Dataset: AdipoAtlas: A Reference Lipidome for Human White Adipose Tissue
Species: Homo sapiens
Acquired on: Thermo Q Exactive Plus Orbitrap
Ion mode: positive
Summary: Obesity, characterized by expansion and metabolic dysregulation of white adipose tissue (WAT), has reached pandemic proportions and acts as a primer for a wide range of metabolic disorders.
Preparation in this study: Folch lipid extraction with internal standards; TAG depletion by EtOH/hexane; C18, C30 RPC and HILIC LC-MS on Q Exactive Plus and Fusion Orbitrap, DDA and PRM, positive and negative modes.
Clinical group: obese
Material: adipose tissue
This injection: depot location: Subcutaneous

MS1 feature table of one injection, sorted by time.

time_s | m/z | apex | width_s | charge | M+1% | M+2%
295 | 485.655 | 2.2e5 | 22 | - | - | -
296 | 399.246 | 1.2e6 | 12 | 2 | 39 | -
296 | 155.154 | 1.1e6 | 6 | 1 | 12 | -
296 | 721.944 | 3.2e5 | 39 | - | - | -
296 | 734.986 | 2.3e5 | 8 | - | - | -
298 | 151.098 | 1.0e6 | 2 | - | - | -
298 | 153.113 | 9.5e5 | 2 | - | - | -
298 | 165.114 | 5.2e5 | 2 | - | - | -
298 | 192.124 | 4.7e5 | 4 | - | - | -
298 | 178.109 | 4.1e5 | 2 | - | - | -
298 | 163.098 | 3.7e5 | 3 | - | - | -
298 | 176.093 | 2.7e5 | 3 | - | - | -
298 | 180.124 | 2.1e5 | 4 | - | - | -
300 | 720.469 | 1.2e6 | 46 | 1 | 14 | -
300 | 256.191 | 4.0e5 | 8 | - | - | -
302 | 193.986 | 9.7e5 | 135 | - | - | -
302 | 214.095 | 4.0e5 | 12 | - | - | -
302 | 199.006 | 2.5e5 | 13 | - | - | -
302 | 724.421 | 2.4e5 | 23 | - | - | -
302 | 201.072 | 2.5e6 | 119 | - | - | -
302 | 159.016 | 6.6e5 | 111 | - | - | -
302 | 214.085 | 4.5e5 | 7 | - | - | -
302 | 159.976 | 3.3e5 | 60 | - | - | -
303 | 176.023 | 2.5e6 | 22 | - | - | -
303 | 217.050 | 1.7e6 | 4 | - | - | -
303 | 217.012 | 2.4e5 | 25 | - | - | -
304 | 333.213 | 7.5e5 | 13 | 1 | 17 | -
304 | 193.005 | 2.3e5 | 90 | - | - | -
305 | 160.987 | 2.6e5 | 70 | - | - | -
305 | 430.265 | 1.3e6 | 52 | - | - | -
305 | 487.401 | 4.3e5 | 6 | 1 | 30 | -
306 | 170.081 | 3.4e5 | 9 | - | - | -
306 | 214.084 | 4.9e5 | 10 | - | - | -
307 | 755.996 | 8.9e5 | 41 | - | - | -
307 | 421.751 | 4.2e5 | 42 | 2 | 41 | -
308 | 722.445 | 2.7e5 | 21 | - | - | -
308 | 783.020 | 2.3e5 | 26 | - | - | -
309 | 756.498 | 3.8e5 | 46 | - | - | -
309 | 720.970 | 3.6e5 | 45 | - | - | -
311 | 769.510 | 3.9e5 | 42 | 2 | 90 | -
311 | 198.997 | 2.7e5 | 18 | - | - | -
312 | 430.766 | 5.7e5 | 38 | - | - | -
312 | 656.458 | 3.8e5 | 6 | 1 | 39 | -
313 | 217.050 | 1.7e6 | 10 | - | - | -
313 | 504.367 | 2.4e5 | 8 | 3 | 67 | -
314 | 153.113 | 4.1e5 | 8 | - | - | -
314 | 199.006 | 2.4e5 | 46 | - | - | -
314 | 414.762 | 2.2e5 | 10 | 2 | 54 | -
314 | 742.983 | 3.2e5 | 43 | - | - | -
314 | 425.753 | 2.8e5 | 11 | 2 | 50 | -
315 | 214.085 | 4.2e5 | 14 | - | - | -
315 | 256.191 | 2.7e5 | 6 | - | - | -
316 | 298.150 | 1.3e6 | 6 | - | - | -
317 | 423.777 | 1.8e6 | 12 | 2 | 28 | -
317 | 303.105 | 7.4e5 | 6 | 1 | 15 | -
317 | 782.518 | 2.8e5 | 40 | - | - | -
317 | 467.763 | 3.8e5 | 19 | 2 | 48 | -
318 | 321.290 | 5.0e5 | 5 | 1 | 24 | -
319 | 500.331 | 4.1e5 | 36 | - | - | -
320 | 465.787 | 2.1e6 | 19 | 2 | 32 | -
320 | 628.427 | 1.1e6 | 6 | 1 | 27 | -
320 | 755.494 | 9.8e5 | 46 | - | - | -
320 | 499.286 | 5.6e5 | 11 | 1 | 34 | -
320 | 559.319 | 2.8e5 | 9 | - | - | -
320 | 554.328 | 2.5e5 | 30 | - | - | -
322 | 452.278 | 1.7e6 | 53 | - | - | -
322 | 210.028 | 3.5e5 | 126 | - | - | -
322 | 274.975 | 3.2e5 | 98 | - | - | -
322 | 743.957 | 3.2e5 | 26 | - | - | -
323 | 151.098 | 7.8e5 | 2 | - | - | -
323 | 214.085 | 4.5e5 | 14 | - | - | -
323 | 163.098 | 4.4e5 | 4 | - | - | -
323 | 153.114 | 9.2e5 | 2 | - | - | -
323 | 421.259 | 9.1e5 | 9 | 2 | 48 | -
323 | 443.764 | 3.4e5 | 47 | - | - | -
323 | 323.040 | 2.8e5 | 47 | - | - | -
323 | 160.046 | 2.1e5 | 44 | - | - | -
325 | 274.201 | 4.4e5 | 13 | - | - | -
325 | 792.025 | 2.6e5 | 29 | - | - | -
326 | 425.374 | 3.3e5 | 5 | - | - | -
326 | 218.975 | 3.2e5 | 100 | - | - | -
326 | 198.996 | 2.7e5 | 19 | - | - | -
327 | 427.389 | 1.1e6 | 6 | 1 | 26 | -
327 | 805.033 | 2.2e5 | 17 | - | - | -
328 | 175.975 | 2.6e5 | 119 | - | - | -
328 | 158.978 | 7.5e5 | 10 | - | - | -
329 | 239.106 | 5.3e5 | 11 | - | - | -
329 | 214.095 | 3.5e5 | 13 | - | - | -
330 | 452.779 | 7.5e5 | 51 | - | - | -
330 | 741.981 | 2.1e6 | 45 | - | - | -
330 | 466.329 | 1.5e6 | 9 | 1 | 20 | -
331 | 188.071 | 2.3e5 | 5 | - | - | -
332 | 178.134 | 2.3e6 | 6 | 1 | 11 | 5
332 | 247.144 | 1.8e6 | 6 | 1 | 16 | -
332 | 464.314 | 1.0e6 | 9 | 1 | 26 | -
333 | 160.023 | 2.4e5 | 10 | - | - | -
334 | 453.281 | 2.8e5 | 48 | - | - | -
334 | 744.458 | 2.6e5 | 25 | 2 | 69 | -
334 | 400.361 | 3.4e5 | 6 | - | - | -
334 | 804.531 | 2.2e5 | 29 | - | - | -
335 | 176.023 | 2.3e6 | 39 | - | - | -
335 | 298.150 | 1.5e6 | 6 | 1 | 11 | -
335 | 303.105 | 1.0e6 | 6 | 1 | 16 | -
335 | 153.114 | 3.4e5 | 4 | - | - | -
335 | 236.985 | 2.9e5 | 101 | - | - | -
336 | 399.358 | 1.5e6 | 5 | - | - | -
336 | 170.129 | 5.2e5 | 216 | - | - | -
336 | 778.511 | 3.3e5 | 38 | - | - | -
336 | 661.528 | 3.7e5 | 11 | 1 | 39 | -
337 | 763.492 | 2.1e6 | 36 | - | - | -
337 | 742.482 | 9.5e5 | 43 | - | - | -
337 | 500.665 | 3.4e5 | 35 | - | - | -
337 | 791.523 | 3.5e5 | 43 | - | - | -
338 | 217.050 | 1.7e6 | 37 | - | - | -
338 | 218.010 | 8.9e5 | 25 | - | - | -
338 | 215.089 | 5.7e5 | 121 | - | - | -
339 | 158.154 | 1.7e6 | 124 | - | - | -
339 | 445.288 | 2.1e6 | 15 | 2 | 38 | -
339 | 515.675 | 2.8e5 | 22 | - | - | -
339 | 524.685 | 2.5e5 | 25 | - | - | -
340 | 199.189 | 1.0e6 | 309 | - | - | -
341 | 158.978 | 7.2e5 | 27 | - | - | -
343 | 489.777 | 2.8e5 | 7 | 2 | 45 | -
343 | 158.081 | 5.3e5 | 26 | - | - | -
343 | 530.324 | 2.6e5 | 7 | - | - | -
344 | 153.114 | 5.5e5 | 4 | - | - | -
344 | 151.098 | 4.1e5 | 4 | - | - | -
344 | 165.114 | 2.9e5 | 3 | - | - | -
345 | 196.052 | 7.8e5 | 6 | - | - | -
345 | 194.054 | 7.2e5 | 6 | - | - | -
345 | 202.180 | 4.6e5 | 6 | - | - | -
345 | 393.309 | 3.9e5 | 5 | 1 | 24 | -
345 | 214.095 | 3.2e5 | 15 | - | - | -
345 | 524.350 | 3.1e5 | 26 | - | - | -
346 | 526.293 | 3.6e5 | 7 | 1 | 35 | -
346 | 528.309 | 2.4e5 | 9 | - | - | -
347 | 543.313 | 2.7e5 | 8 | 1 | 36 | -
348 | 764.495 | 8.3e5 | 34 | - | - | -
348 | 363.191 | 6.0e5 | 7 | 1 | 17 | -
348 | 515.341 | 5.4e5 | 28 | - | - | -
348 | 733.983 | 3.6e5 | 18 | - | - | -
348 | 524.275 | 2.7e5 | 8 | 1 | 35 | -
348 | 150.104 | 2.3e6 | 4 | - | - | -
348 | 152.101 | 2.0e6 | 6 | 1 | 8 | -
348 | 672.453 | 6.9e5 | 6 | 1 | 29 | -
348 | 443.272 | 3.7e5 | 11 | - | - | -
349 | 151.108 | 4.9e5 | 6 | - | - | -
349 | 475.294 | 3.1e5 | 25 | - | - | -
349 | 324.207 | 3.6e5 | 182 | - | - | -
349 | 764.996 | 3.1e5 | 24 | - | - | -
349 | 504.308 | 2.9e5 | 8 | - | - | -
350 | 262.060 | 5.5e5 | 7 | - | - | -
350 | 214.084 | 4.4e5 | 10 | - | - | -
351 | 482.324 | 1.3e6 | 10 | 1 | 27 | -
351 | 778.009 | 6.2e5 | 40 | - | - | -
351 | 203.032 | 6.1e5 | 7 | - | - | -
351 | 210.134 | 2.7e5 | 6 | - | - | -
351 | 285.026 | 2.2e5 | 7 | - | - | -
351 | 443.774 | 2.2e5 | 8 | - | - | -
351 | 224.128 | 1.0e6 | 6 | 1 | 19 | -
351 | 209.040 | 4.1e5 | 6 | - | - | -
352 | 486.346 | 2.9e5 | 7 | - | - | -
352 | 534.052 | 2.4e5 | 8 | - | - | -
352 | 203.023 | 2.3e5 | 6 | - | - | -
352 | 474.291 | 1.9e6 | 30 | - | - | -
353 | 480.308 | 1.1e6 | 10 | 1 | 26 | -
353 | 201.002 | 3.6e5 | 10 | - | - | -
353 | 244.049 | 2.2e5 | 8 | - | - | -
353 | 488.356 | 9.8e5 | 10 | 1 | 17 | -
353 | 777.508 | 7.6e5 | 43 | - | - | -
353 | 465.778 | 3.2e5 | 10 | - | - | -
353 | 509.335 | 2.9e5 | 8 | 1 | 38 | -
354 | 365.277 | 1.2e6 | 5 | 1 | 21 | -
354 | 240.232 | 4.6e5 | 5 | 1 | 16 | -
354 | 381.251 | 3.3e5 | 5 | 1 | 18 | -
354 | 533.315 | 2.7e5 | 5 | - | - | -
354 | 813.536 | 2.6e5 | 22 | - | - | -
354 | 800.524 | 2.6e5 | 8 | - | - | -
355 | 786.007 | 1.0e6 | 15 | 2 | 49 | -
355 | 753.613 | 7.5e5 | 6 | 1 | 43 | -
355 | 214.095 | 3.4e5 | 12 | - | - | -
355 | 199.006 | 2.1e5 | 8 | - | - | -
356 | 216.159 | 7.5e5 | 6 | 1 | 15 | -
356 | 474.793 | 8.4e5 | 26 | - | - | -
357 | 487.389 | 1.6e6 | 5 | 1 | 28 | 6
357 | 785.505 | 1.4e6 | 12 | - | - | -
357 | 478.293 | 8.5e5 | 8 | 1 | 26 | -
357 | 539.360 | 3.5e5 | 10 | - | - | -
357 | 799.521 | 5.3e5 | 23 | - | - | -
357 | 214.084 | 4.3e5 | 6 | - | - | -
357 | 223.096 | 3.9e5 | 11 | - | - | -
358 | 530.016 | 6.7e5 | 9 | - | - | -
358 | 454.293 | 6.7e5 | 6 | 1 | 24 | -
358 | 184.144 | 6.1e5 | 170 | - | - | -
358 | 467.301 | 5.2e5 | 5 | 2 | 37 | -
358 | 539.025 | 3.7e5 | 11 | - | - | -
359 | 214.085 | 4.1e5 | 5 | - | - | -
359 | 814.038 | 2.4e5 | 28 | - | - | -
360 | 763.994 | 1.5e6 | 38 | - | - | -
360 | 496.304 | 9.4e5 | 10 | 2 | 49 | -
360 | 529.682 | 6.4e5 | 11 | - | - | -
360 | 800.022 | 4.3e5 | 21 | - | - | -
360 | 302.196 | 2.6e5 | 4 | - | - | -
360 | 509.312 | 2.2e5 | 5 | 2 | 67 | -
360 | 530.350 | 3.0e5 | 10 | - | - | -
361 | 342.176 | 7.3e5 | 4 | 1 | 14 | -
361 | 765.970 | 5.1e5 | 5 | 2 | 89 | -
361 | 218.936 | 4.8e5 | 2 | - | - | -
361 | 476.768 | 3.6e5 | 5 | - | - | -
361 | 153.063 | 3.2e5 | 5 | - | - | -
361 | 498.782 | 3.0e5 | 4 | 2 | 43 | -
361 | 516.658 | 2.6e5 | 3 | 3 | 66 | -
361 | 531.668 | 2.1e5 | 3 | - | - | -
362 | 164.920 | 1.6e6 | 3 | - | - | -
362 | 198.989 | 1.4e6 | 4 | - | - | -
362 | 157.083 | 1.1e6 | 4 | - | - | -
362 | 365.277 | 8.7e5 | 4 | - | - | -
362 | 245.078 | 8.1e5 | 11 | - | - | -
362 | 347.131 | 7.4e5 | 5 | - | - | -
362 | 198.951 | 6.5e5 | 4 | - | - | -
362 | 199.949 | 5.9e5 | 4 | - | - | -
362 | 209.040 | 5.5e5 | 4 | - | - | -
362 | 304.965 | 5.3e5 | 3 | - | - | -
362 | 173.078 | 5.2e5 | 8 | - | - | -
362 | 768.948 | 5.2e5 | 2 | 2 | 64 | -
362 | 174.014 | 4.9e5 | 3 | - | - | -
362 | 189.073 | 4.7e5 | 5 | - | - | -
362 | 206.027 | 4.4e5 | 2 | - | - | -
362 | 171.099 | 4.3e5 | 3 | - | - | -
362 | 239.978 | 4.2e5 | 4 | - | - | -
362 | 240.975 | 3.9e5 | 3 | - | - | -
362 | 501.259 | 3.8e5 | 4 | - | - | -
362 | 165.001 | 3.6e5 | 3 | - | - | -
362 | 243.938 | 3.1e5 | 2 | - | - | -
362 | 241.973 | 2.4e5 | 2 | - | - | -
362 | 255.156 | 2.2e5 | 3 | - | - | -
362 | 247.004 | 1.7e6 | 4 | - | - | -
362 | 281.952 | 1.5e6 | 3 | - | - | -
362 | 271.973 | 1.4e6 | 4 | - | - | -
362 | 282.949 | 1.2e6 | 4 | - | - | -
362 | 246.951 | 8.2e5 | 4 | - | - | -
362 | 369.113 | 7.9e5 | 3 | - | - | -
362 | 246.923 | 7.2e5 | 2 | - | - | -
362 | 185.115 | 6.3e5 | 4 | - | - | -
362 | 189.970 | 5.7e5 | 3 | - | - | -
362 | 386.968 | 4.4e5 | 2 | - | - | -
362 | 249.001 | 3.4e5 | 3 | - | - | -
362 | 479.748 | 3.0e5 | 4 | - | - | -
363 | 244.954 | 2.2e6 | 3 | - | - | -
363 | 362.957 | 2.0e6 | 5 | - | - | -
363 | 363.955 | 1.4e6 | 5 | - | - | -
363 | 444.960 | 1.4e6 | 5 | - | - | -
363 | 277.098 | 1.2e6 | 15 | - | - | -
363 | 468.971 | 1.0e6 | 3 | - | - | -
363 | 686.955 | 1.0e6 | 2 | - | - | -
363 | 367.951 | 8.5e5 | 2 | - | - | -
363 | 435.979 | 7.1e5 | 5 | - | - | -
363 | 550.974 | 6.2e5 | 4 | - | - | -
363 | 599.985 | 5.8e5 | 3 | - | - | -
363 | 392.989 | 5.7e5 | 6 | - | - | -
363 | 328.926 | 5.0e5 | 4 | - | - | -
363 | 681.988 | 4.8e5 | 2 | - | - | -
363 | 299.183 | 4.2e5 | 5 | - | - | -
363 | 552.960 | 4.2e5 | 3 | - | - | -
363 | 369.949 | 3.4e5 | 3 | - | - | -
363 | 532.985 | 2.9e5 | 2 | - | - | -
363 | 809.960 | 1.9e6 | 3 | - | - | -
363 | 736.961 | 1.4e6 | 13 | - | - | -
363 | 768.447 | 1.3e6 | 5 | - | - | -
363 | 408.960 | 1.3e6 | 3 | - | - | -
363 | 329.007 | 1.3e6 | 4 | - | - | -
363 | 654.958 | 1.1e6 | 8 | - | - | -
363 | 411.010 | 1.0e6 | 4 | - | - | -
363 | 364.953 | 9.6e5 | 19 | - | - | -
363 | 577.975 | 9.1e5 | 3 | - | - | -
363 | 572.956 | 8.7e5 | 14 | - | - | -
363 | 517.982 | 8.2e5 | 15 | - | - | -
363 | 850.961 | 8.1e5 | 2 | - | - | -
363 | 608.966 | 7.8e5 | 5 | - | - | -
363 | 353.976 | 7.6e5 | 5 | - | - | -
363 | 618.977 | 5.6e5 | 2 | - | - | -
363 | 919.005 | 5.5e5 | 8 | - | - | -
363 | 519.961 | 5.4e5 | 3 | 3 | 84 | -
363 | 654.970 | 4.3e5 | 3 | - | - | -
363 | 186.976 | 3.3e5 | 2 | - | - | -
363 | 299.009 | 3.2e5 | 3 | - | - | -
364 | 527.961 | 7.7e5 | 3 | - | - | -
364 | 186.987 | 7.4e5 | 3 | - | - | -
364 | 445.958 | 6.8e5 | 4 | - | - | -
364 | 326.957 | 6.2e5 | 3 | - | - | -
364 | 269.051 | 5.1e5 | 3 | - | - | -
364 | 759.980 | 2.1e6 | 9 | - | - | -
364 | 258.054 | 1.7e6 | 15 | - | - | -
364 | 530.981 | 1.2e6 | 4 | - | - | -
364 | 319.078 | 1.1e6 | 8 | - | - | -
364 | 201.011 | 5.4e5 | 5 | - | - | -
365 | 749.490 | 1.6e6 | 11 | 2 | 83 | -
365 | 220.167 | 1.5e6 | 13 | - | - | -
365 | 268.982 | 1.5e6 | 3 | - | - | -
365 | 626.987 | 1.4e6 | 5 | - | - | -
365 | 400.077 | 1.3e6 | 13 | - | - | -
365 | 882.984 | 8.0e5 | 3 | - | - | -
365 | 657.018 | 7.8e5 | 2 | - | - | -
365 | 953.997 | 2.3e6 | 10 | - | - | -
365 | 269.010 | 2.2e6 | 11 | - | - | -
365 | 672.996 | 1.7e6 | 12 | - | - | -
365 | 269.017 | 1.4e6 | 9 | - | - | -
365 | 959.016 | 1.0e6 | 9 | - | - | -
365 | 713.006 | 9.9e5 | 10 | - | - | -
365 | 891.962 | 8.6e5 | 4 | - | - | -
365 | 365.017 | 7.0e5 | 3 | - | - | -
365 | 493.013 | 6.9e5 | 16 | - | - | -
365 | 1061.695 | 6.4e5 | 2 | - | - | -
365 | 799.009 | 6.2e5 | 5 | - | - | -
365 | 804.977 | 6.1e5 | 6 | - | - | -
365 | 676.005 | 5.7e5 | 4 | - | - | -
365 | 659.978 | 4.2e5 | 5 | - | - | -
366 | 829.003 | 2.3e6 | 10 | - | - | -
366 | 590.994 | 2.3e6 | 14 | 1 | 20 | -
366 | 515.027 | 2.1e6 | 6 | - | - | -
366 | 877.013 | 1.7e6 | 6 | - | - | -
366 | 1064.974 | 1.2e6 | 11 | - | - | -
366 | 682.021 | 1.1e6 | 8 | - | - | -
366 | 1118.003 | 1.1e6 | 11 | - | - | -
366 | 754.008 | 1.0e6 | 9 | - | - | -
366 | 1116.363 | 9.2e5 | 6 | - | - | -
366 | 345.988 | 8.0e5 | 8 | - | - | -
366 | 254.082 | 5.4e5 | 10 | - | - | -
366 | 350.787 | 5.0e5 | 10 | - | - | -
366 | 626.486 | 2.4e6 | 11 | - | - | -
366 | 994.998 | 1.9e6 | 8 | 2 | 67 | -
366 | 708.489 | 1.7e6 | 11 | 2 | 64 | -
366 | 172.980 | 1.6e6 | 14 | - | - | -
366 | 1035.999 | 1.5e6 | 10 | - | - | -
366 | 1171.367 | 1.2e6 | 5 | - | - | -
366 | 762.520 | 1.2e6 | 7 | - | - | -
366 | 354.009 | 1.0e6 | 9 | - | - | -
366 | 926.526 | 9.4e5 | 6 | - | - | -
366 | 831.994 | 9.4e5 | 4 | - | - | -
366 | 667.988 | 9.1e5 | 4 | - | - | -
366 | 846.027 | 8.6e5 | 8 | - | - | -
366 | 529.023 | 6.9e5 | 9 | - | - | -
367 | 1077.001 | 2.2e6 | 6 | - | - | -
367 | 836.011 | 1.5e6 | 5 | 2 | 68 | -
367 | 597.512 | 1.2e6 | 5 | - | - | -
367 | 979.691 | 1.1e6 | 4 | - | - | -
367 | 637.477 | 1.1e6 | 10 | - | - | -
367 | 283.014 | 1.1e6 | 11 | - | - | -
367 | 666.001 | 9.4e5 | 10 | - | - | -
367 | 612.984 | 8.4e5 | 12 | - | - | -
367 | 1077.503 | 7.4e5 | 8 | - | - | -
367 | 954.999 | 6.9e5 | 8 | - | - | -
367 | 427.991 | 6.8e5 | 12 | - | - | -
367 | 351.215 | 4.7e5 | 7 | - | - | -
367 | 912.995 | 2.5e6 | 8 | - | - | -
367 | 718.978 | 1.5e6 | 6 | - | - | -
367 | 993.009 | 1.2e6 | 11 | - | - | -
367 | 187.013 | 5.5e5 | 11 | - | - | -
367 | 845.993 | 5.5e5 | 4 | - | - | -
368 | 1171.533 | 1.4e6 | 9 | - | - | -
368 | 954.498 | 1.4e6 | 8 | - | - | -
368 | 795.010 | 1.3e6 | 7 | - | - | -
368 | 1143.697 | 1.3e6 | 6 | - | - | -
368 | 1089.362 | 1.3e6 | 6 | - | - | -
368 | 672.006 | 1.1e6 | 5 | - | - | -
368 | 436.012 | 1.0e6 | 11 | - | - | -
368 | 918.014 | 9.7e5 | 11 | - | - | -
368 | 187.002 | 9.6e5 | 3 | - | - | -
368 | 1000.018 | 8.7e5 | 10 | - | - | -
368 | 254.069 | 7.6e5 | 4 | - | - | -
368 | 187.079 | 7.5e5 | 10 | - | - | -
368 | 901.970 | 6.4e5 | 7 | - | - | -
368 | 513.972 | 5.8e5 | 11 | - | - | -
369 | 187.001 | 2.1e6 | 9 | - | - | -
369 | 417.072 | 2.0e6 | 5 | - | - | -
369 | 272.006 | 1.7e6 | 10 | - | - | -
369 | 911.006 | 1.5e6 | 10 | 1 | 36 | -
369 | 764.024 | 1.3e6 | 7 | - | - | -
369 | 499.075 | 1.3e6 | 5 | - | - | -
369 | 678.478 | 1.3e6 | 7 | 2 | 107 | -
369 | 754.999 | 1.2e6 | 11 | - | - | -
369 | 1036.501 | 1.0e6 | 9 | - | - | -
369 | 923.985 | 9.1e5 | 8 | - | - | -
369 | 253.974 | 9.0e5 | 8 | - | - | -
369 | 583.998 | 8.4e5 | 6 | - | - | -
369 | 1075.012 | 8.1e5 | 5 | - | - | -
369 | 1146.978 | 8.0e5 | 6 | - | - | -
369 | 228.022 | 8.0e5 | 9 | - | - | -
369 | 1041.019 | 7.6e5 | 7 | - | - | -
369 | 1119.005 | 5.8e5 | 4 | - | - | -
369 | 841.590 | 5.2e5 | 10 | - | - | -
369 | 169.751 | 5.1e5 | 6 | - | - | -
369 | 745.084 | 4.9e5 | 4 | - | - | -
369 | 581.078 | 1.4e6 | 5 | - | - | -
369 | 351.015 | 1.2e6 | 8 | - | - | -
369 | 1082.020 | 1.0e6 | 4 | - | - | -
369 | 1062.029 | 9.2e5 | 6 | 3 | 108 | -
369 | 882.985 | 8.8e5 | 6 | - | - | -
369 | 301.141 | 7.9e5 | 7 | - | - | -
369 | 891.962 | 6.6e5 | 5 | - | - | -
